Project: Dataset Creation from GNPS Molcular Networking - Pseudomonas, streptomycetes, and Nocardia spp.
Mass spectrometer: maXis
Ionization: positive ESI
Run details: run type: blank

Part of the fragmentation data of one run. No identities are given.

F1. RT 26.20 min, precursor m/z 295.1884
81.072 23
85.063 31
85.101 67
89.060 26
90.977 47
111.043 35
117.998 69
119.001 34
131.087 24
133.035 22
136.008 53
186.923 28
202.991 22
203.063 30
204.936 22
214.918 29
215.929 30
223.046 23
225.041 32
228.107 26
229.958 33
232.929 100
233.913 25
248.004 36
253.215 24
270.894 25
276.268 22
279.071 24

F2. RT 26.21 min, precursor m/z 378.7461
83.047 22
83.085 49
89.059 29
95.087 36
123.122 21
182.059 24
192.961 33
205.024 32
210.967 58
212.998 21
221.085 26
228.978 49
238.035 40
242.246 22
295.196 37
296.210 31
313.203 100
314.204 35
322.212 27
331.216 63
335.095 27
339.222 76
357.231 30
359.177 34
365.060 38
371.228 37
374.284 23
376.252 27

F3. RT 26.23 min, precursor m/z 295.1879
71.085 93
83.086 41
84.960 57
85.103 96
101.949 26
116.053 25
117.958 35
117.998 100
120.043 32
121.103 26
123.118 27
131.001 34
136.009 86
157.044 26
185.016 26
211.064 30
211.984 46
229.093 31
229.111 28
229.955 38
234.963 40
239.203 45
250.941 42
251.010 33
253.215 39
256.264 34
262.075 32
269.001 35

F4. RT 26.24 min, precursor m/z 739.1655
59.049 61
73.029 31
81.031 31
81.070 22
83.085 19
85.065 24
87.044 34
87.081 25
89.060 84
97.065 24
99.080 47
101.060 55
101.097 18
103.075 79
115.076 63
117.091 100
133.087 23
147.102 34
161.119 30
164.008 39
205.143 23
219.159 17
375.237 20
433.276 28
577.519 45
578.523 17
599.504 30
600.505 18

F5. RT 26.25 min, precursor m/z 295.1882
69.070 19
71.086 50
81.070 15
84.960 29
90.976 29
93.069 22
97.100 16
101.042 20
102.090 14
115.965 19
117.998 100
119.958 15
120.045 17
136.007 24
183.155 13
205.056 18
208.058 14
219.089 17
229.073 15
229.995 25
232.929 34
233.905 15
237.145 14
248.006 27
255.137 13
262.073 17
273.099 15
295.189 38

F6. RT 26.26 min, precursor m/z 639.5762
59.049 7
70.065 22
89.060 7
103.075 6
115.087 90
116.072 4
116.090 6
117.092 8
133.097 4
251.238 5
333.288 4
347.307 26
351.302 22
352.286 6
352.302 7
365.317 100
366.301 25
366.319 17
367.305 7
369.311 15
371.327 16
379.333 5
383.327 62
384.331 14
401.338 11
495.403 5
621.556 6
639.568 20

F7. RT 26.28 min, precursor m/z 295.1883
57.069 28
71.086 32
79.055 26
84.960 34
85.100 30
87.067 19
90.977 20
97.991 25
109.100 23
117.959 43
117.998 85
120.047 28
127.056 19
136.008 75
163.135 20
181.019 19
204.951 31
223.166 20
229.956 32
229.995 33
237.187 25
240.204 21
247.967 24
249.014 21
253.061 20
257.247 20
262.074 20
295.191 100

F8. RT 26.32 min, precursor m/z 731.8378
59.049 22
73.028 17
81.031 18
87.044 39
87.080 18
89.059 53
99.080 37
101.060 42
101.096 21
103.075 100
113.061 14
115.075 56
117.091 86
133.087 28
147.102 37
161.117 23
173.119 15
175.132 22
191.127 17
205.145 23
219.159 56
231.159 15
233.175 22
277.203 22
477.306 14
549.359 17
563.506 14
564.509 20

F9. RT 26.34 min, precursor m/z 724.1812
59.049 47
67.054 9
73.029 26
81.030 11
83.085 13
85.065 8
87.044 36
87.081 19
89.060 67
99.081 33
101.060 39
101.096 8
103.075 100
115.076 45
117.091 71
129.091 11
133.086 19
143.106 14
147.102 26
161.117 12
175.133 14
205.143 13
219.159 17
233.174 12
433.276 11
563.506 9
579.526 16
580.528 11

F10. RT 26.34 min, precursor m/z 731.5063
59.049 53
73.028 41
81.031 23
87.044 40
89.060 93
97.065 18
99.080 37
101.060 72
101.096 21
103.075 100
115.075 49
117.091 88
129.091 31
133.087 24
147.102 49
157.123 17
161.118 20
173.117 34
175.134 17
205.143 22
219.160 31
433.277 18
491.320 30
549.363 23
549.489 17
563.507 30
564.508 19
607.406 17

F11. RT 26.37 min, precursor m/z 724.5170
59.049 42
73.029 25
81.031 9
85.065 12
87.044 28
87.081 14
89.060 85
97.065 13
99.081 40
101.060 55
101.096 11
103.076 100
115.075 42
117.091 91
129.091 14
133.086 14
145.088 10
147.102 27
159.101 11
161.118 20
173.118 15
205.144 20
219.159 24
233.174 12
447.292 10
491.323 11
579.525 11
580.533 9

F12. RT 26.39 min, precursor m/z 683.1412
59.049 69
73.028 30
81.031 35
85.065 15
87.044 53
89.060 85
99.080 40
101.060 45
101.096 19
103.076 100
115.076 41
117.091 80
129.092 15
133.086 14
147.102 25
157.122 14
161.118 34
175.133 18
205.143 12
219.159 25
233.175 25
433.277 13
447.292 16
491.319 14
505.334 14
549.361 15
607.403 15
651.430 13

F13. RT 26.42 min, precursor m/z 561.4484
59.049 43
67.054 14
69.070 16
71.085 25
73.029 54
81.070 22
85.065 33
87.044 54
89.060 57
97.064 15
97.102 17
101.060 29
103.075 75
115.075 25
117.092 29
129.093 14
233.125 14
248.052 16
285.240 30
286.248 17
313.201 34
331.211 19
431.188 33
449.198 96
450.201 22
467.210 19
549.361 18
561.448 100

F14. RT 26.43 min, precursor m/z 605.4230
59.048 11
71.086 7
73.029 12
81.070 8
85.065 13
85.101 9
87.045 25
87.081 11
89.059 38
95.085 9
97.101 9
99.081 10
101.059 10
101.097 16
103.075 41
104.078 8
109.100 11
115.076 20
117.090 8
173.118 7
175.132 6
239.238 8
371.231 13
449.204 8
467.372 51
468.377 13
579.373 6
605.425 100

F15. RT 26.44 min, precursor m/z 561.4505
59.050 15
71.085 13
73.029 15
81.070 18
83.086 13
85.065 24
87.044 32
87.079 12
89.059 58
99.081 10
101.060 10
103.075 41
117.091 22
231.093 19
254.027 18
285.243 32
307.225 11
311.259 18
331.193 13
333.158 11
341.283 11
375.229 15
405.209 10
449.199 69
475.212 24
491.319 11
505.336 10
561.451 100

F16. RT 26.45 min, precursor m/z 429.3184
71.086 27
79.054 5
81.069 5
90.978 7
95.086 7
97.065 6
108.045 7
123.117 11
151.024 6
194.077 5
239.030 5
251.995 26
254.003 6
254.028 12
270.006 50
271.008 7
271.981 8
291.014 5
293.181 5
313.206 6
324.328 11
340.046 6
387.164 6
389.237 6
391.123 5
403.202 21
404.203 8
429.320 100

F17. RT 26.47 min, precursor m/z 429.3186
67.054 4
71.086 5
83.085 5
90.978 4
95.084 5
108.044 4
109.101 7
136.933 4
192.958 6
219.046 4
231.175 4
234.985 4
251.994 17
261.134 6
269.981 4
270.006 27
288.016 7
301.252 4
311.296 7
313.205 8
324.328 9
341.232 4
371.164 5
389.240 7
403.200 13
405.137 4
409.287 5
429.318 100

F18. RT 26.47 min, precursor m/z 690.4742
59.049 11
73.029 8
81.031 5
81.070 5
83.086 3
85.065 4
87.044 7
89.060 16
95.086 5
99.081 7
101.060 8
103.075 12
109.101 6
115.075 7
117.092 16
237.222 8
239.238 19
280.262 5
282.280 5
313.274 8
389.250 4
433.277 4
549.359 3
549.488 100
550.492 33
551.503 59
552.509 25
553.511 5

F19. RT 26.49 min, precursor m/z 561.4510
59.048 39
71.085 19
73.029 23
85.065 25
85.100 27
87.043 16
87.081 14
89.060 27
95.085 23
99.080 19
101.060 25
101.097 16
103.076 40
115.077 24
117.093 23
133.084 22
254.028 16
285.242 38
307.223 14
313.274 15
389.253 15
431.190 17
449.199 41
450.201 14
467.209 17
549.363 14
550.366 12
561.449 100

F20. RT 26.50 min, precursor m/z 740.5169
59.049 52
73.029 20
81.031 17
85.065 21
87.044 41
89.060 100
97.065 23
99.081 41
101.060 62
103.076 84
115.075 38
117.091 83
120.966 21
147.101 32
161.117 26
164.009 39
175.132 23
205.144 18
219.159 18
251.997 19
433.280 20
477.305 20
491.319 20
549.362 27
577.520 41
599.503 51
600.506 21
697.477 24

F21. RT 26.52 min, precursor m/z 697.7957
59.049 35
73.029 45
81.031 34
81.070 20
87.044 45
87.080 16
89.060 87
97.065 15
99.080 20
101.060 39
103.075 92
115.075 42
117.091 100
133.086 14
143.106 14
147.103 28
173.117 13
175.133 16
191.128 13
205.143 15
219.160 29
375.236 15
447.295 12
491.322 19
561.487 13
563.373 13
563.506 29
665.443 16

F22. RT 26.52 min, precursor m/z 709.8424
59.049 68
73.028 67
81.032 17
81.069 16
87.045 40
87.081 19
89.060 64
97.065 17
99.080 45
101.060 54
101.096 14
103.075 100
113.060 14
115.076 66
117.091 86
133.087 25
161.118 17
164.009 19
173.117 16
217.142 14
219.157 31
355.284 14
449.197 18
549.489 14
565.508 13
571.470 24
575.504 21
665.446 14

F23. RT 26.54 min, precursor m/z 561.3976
59.050 17
69.070 5
73.028 14
81.031 20
87.044 11
89.061 17
94.070 5
101.060 5
103.076 29
115.075 8
117.091 22
133.085 6
147.101 6
161.115 5
219.160 12
236.016 5
254.027 8
277.215 7
285.242 12
311.257 4
375.236 7
449.195 10
450.203 5
467.215 7
477.302 5
491.323 5
535.340 4
561.399 100

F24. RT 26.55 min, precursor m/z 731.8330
59.049 61
73.029 42
81.031 42
85.065 20
87.044 43
87.080 20
89.060 96
97.064 17
99.080 34
101.060 73
101.096 17
103.075 100
115.076 47
117.091 65
129.091 19
133.086 19
147.102 37
161.116 30
205.146 20
219.160 41
419.270 17
447.293 15
491.320 17
535.347 22
549.361 17
563.505 19
593.388 20
607.405 17

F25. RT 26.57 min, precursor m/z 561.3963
59.049 9
71.086 13
73.028 9
83.085 5
87.080 8
89.060 10
95.085 6
101.059 5
103.076 14
115.076 7
116.071 5
117.091 4
203.126 3
233.072 4
254.029 6
273.172 4
285.243 15
299.184 4
305.138 3
307.147 4
419.260 4
431.189 4
449.199 24
450.203 7
475.215 4
477.306 4
491.316 6
561.398 100

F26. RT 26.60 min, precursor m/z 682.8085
59.049 86
73.028 62
81.031 39
85.065 32
87.044 41
87.081 29
89.060 83
99.081 49
101.060 54
103.076 89
115.076 40
117.091 100
129.091 22
133.087 32
147.102 29
161.117 18
173.118 15
175.134 15
205.144 16
219.160 16
233.174 32
375.236 15
389.252 16
447.293 15
477.303 16
491.321 15
505.335 14
549.356 14

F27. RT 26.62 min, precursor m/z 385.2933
60.044 3
69.069 8
71.085 15
81.069 6
83.086 7
85.102 11
110.070 4
192.957 8
199.035 3
206.078 3
217.048 5
225.044 4
247.162 3
250.954 3
311.191 5
321.062 5
325.151 3
331.375 3
338.379 25
339.380 5
347.155 7
349.133 5
350.378 10
353.221 4
365.062 4
368.390 28
383.311 3
385.293 100

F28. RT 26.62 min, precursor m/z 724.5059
59.049 46
73.029 15
81.031 16
83.085 13
87.044 25
87.081 24
89.060 55
97.065 15
99.081 33
101.060 34
101.097 22
103.076 88
115.075 46
117.091 100
133.087 14
147.102 26
161.118 36
173.118 12
175.133 23
205.144 26
217.145 10
219.159 37
233.176 21
263.188 12
277.202 12
291.217 10
549.360 10
580.529 11

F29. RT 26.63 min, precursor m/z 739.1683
59.049 27
73.028 25
81.032 25
87.044 28
87.081 26
89.060 69
97.064 26
99.080 47
101.060 57
101.097 20
103.075 100
115.075 82
117.091 97
133.086 33
143.108 21
147.102 41
161.117 42
164.009 28
173.117 19
175.132 17
205.145 31
219.159 61
233.176 52
277.201 18
389.250 20
433.276 18
491.319 18
697.478 25

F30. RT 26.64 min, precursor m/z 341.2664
60.045 8
71.086 4
88.074 5
91.055 5
95.087 14
97.101 8
120.044 5
121.100 15
203.019 5
206.110 4
211.103 4
221.933 5
223.145 5
239.054 5
243.091 5
259.148 5
266.015 5
275.113 4
277.197 5
281.082 5
287.026 4
295.212 15
299.011 6
305.217 8
311.186 4
313.223 15
339.249 7
341.266 100
